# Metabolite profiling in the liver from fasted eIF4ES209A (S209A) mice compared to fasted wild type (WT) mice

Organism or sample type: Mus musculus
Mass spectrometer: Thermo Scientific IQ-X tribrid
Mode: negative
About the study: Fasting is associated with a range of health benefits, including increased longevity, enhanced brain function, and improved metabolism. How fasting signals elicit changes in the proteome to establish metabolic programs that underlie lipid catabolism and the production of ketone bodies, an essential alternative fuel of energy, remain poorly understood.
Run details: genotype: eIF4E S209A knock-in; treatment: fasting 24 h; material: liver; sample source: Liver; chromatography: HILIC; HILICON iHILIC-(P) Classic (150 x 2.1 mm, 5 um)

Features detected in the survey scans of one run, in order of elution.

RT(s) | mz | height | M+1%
566 | 316.034 | 4.9e4 | -
566 | 536.069 | 3.9e4 | -
566 | 118.999 | 3.2e4 | -
566 | 181.024 | 2.5e4 | -
566 | 434.088 | 2.2e4 | -
566 | 318.120 | 1.7e4 | -
566 | 747.090 | 1.7e4 | -
567 | 378.086 | 3.6e4 | -
567 | 150.971 | 3.4e4 | -
567 | 766.053 | 3.3e4 | -
567 | 298.093 | 1.6e4 | -
569 | 622.080 | 4.3e4 | -
569 | 554.136 | 2.5e4 | 30
569 | 615.086 | 1.4e4 | -
571 | 199.001 | 5.0e4 | -
571 | 241.060 | 2.7e4 | -
571 | 665.215 | 2.7e4 | 24
571 | 270.932 | 2.0e4 | -
571 | 407.124 | 1.6e4 | -
571 | 158.009 | 1.4e4 | -
571 | 134.895 | 1.4e4 | -
572 | 196.895 | 1.7e5 | -
572 | 356.999 | 6.5e4 | 6
572 | 519.052 | 6.0e4 | -
572 | 358.948 | 5.6e4 | 14
572 | 170.997 | 3.2e4 | -
572 | 349.054 | 2.1e4 | -
574 | 652.171 | 5.4e4 | 31
574 | 168.963 | 3.8e4 | -
574 | 325.582 | 3.0e4 | -
574 | 298.024 | 2.4e4 | -
574 | 197.895 | 1.9e4 | -
574 | 661.074 | 1.5e4 | -
576 | 444.082 | 2.1e4 | -
576 | 564.064 | 1.9e4 | -
576 | 275.088 | 1.7e4 | -
576 | 621.037 | 1.6e4 | -
576 | 555.161 | 1.5e4 | -
576 | 316.104 | 1.5e4 | -
576 | 145.098 | 1.4e4 | -
576 | 246.992 | 1.4e4 | -
577 | 332.110 | 1.6e5 | 11
577 | 284.978 | 8.5e4 | 29
577 | 264.474 | 6.9e4 | -
577 | 516.973 | 5.9e4 | 38
577 | 570.964 | 5.8e4 | 27
577 | 422.087 | 5.0e4 | 14
577 | 90.971 | 4.7e4 | -
577 | 625.935 | 4.4e4 | 26
577 | 587.979 | 4.0e4 | 24
577 | 545.968 | 3.6e4 | 22
577 | 499.116 | 2.5e4 | -
577 | 484.028 | 2.4e4 | -
577 | 252.491 | 2.4e4 | -
577 | 74.994 | 2.0e4 | -
577 | 392.903 | 1.5e4 | -
577 | 407.064 | 1.5e4 | -
577 | 293.486 | 1.4e4 | -
577 | 89.027 | 1.4e4 | -
579 | 317.099 | 8.1e4 | 10
579 | 369.067 | 3.7e4 | -
579 | 136.965 | 2.6e4 | -
579 | 243.062 | 2.2e4 | -
579 | 261.073 | 1.5e4 | -
580 | 306.066 | 1.3e5 | 14
580 | 204.999 | 9.7e4 | 7
580 | 274.093 | 2.5e4 | -
580 | 416.142 | 1.7e4 | -
580 | 231.110 | 1.5e4 | -
582 | 102.056 | 1.2e5 | 5
582 | 116.983 | 6.0e4 | -
582 | 105.019 | 4.4e4 | -
582 | 172.025 | 1.5e4 | -
584 | 165.040 | 5.6e4 | -
584 | 303.083 | 5.2e4 | -
584 | 679.194 | 3.2e4 | 34
584 | 635.013 | 1.6e4 | -
584 | 255.996 | 1.4e4 | -
584 | 304.079 | 1.4e4 | -
585 | 620.020 | 1.8e5 | 18
585 | 290.099 | 9.3e4 | 11
585 | 310.008 | 6.8e4 | 28
585 | 840.044 | 6.8e4 | 28
585 | 154.975 | 5.0e4 | -
585 | 764.049 | 3.2e4 | 25
585 | 247.057 | 2.4e4 | -
585 | 229.047 | 1.7e4 | -
587 | 370.979 | 5.5e4 | -
587 | 82.452 | 3.3e4 | -
587 | 305.110 | 1.6e4 | -
587 | 445.016 | 1.5e4 | -
587 | 260.125 | 1.4e4 | -
588 | 94.981 | 1.6e5 | -
588 | 338.066 | 4.5e4 | -
588 | 236.023 | 2.7e4 | -
588 | 284.911 | 2.7e4 | -
588 | 643.117 | 2.0e4 | -
588 | 210.972 | 1.6e4 | -
590 | 653.155 | 1.4e5 | 26
590 | 326.074 | 1.2e5 | 30
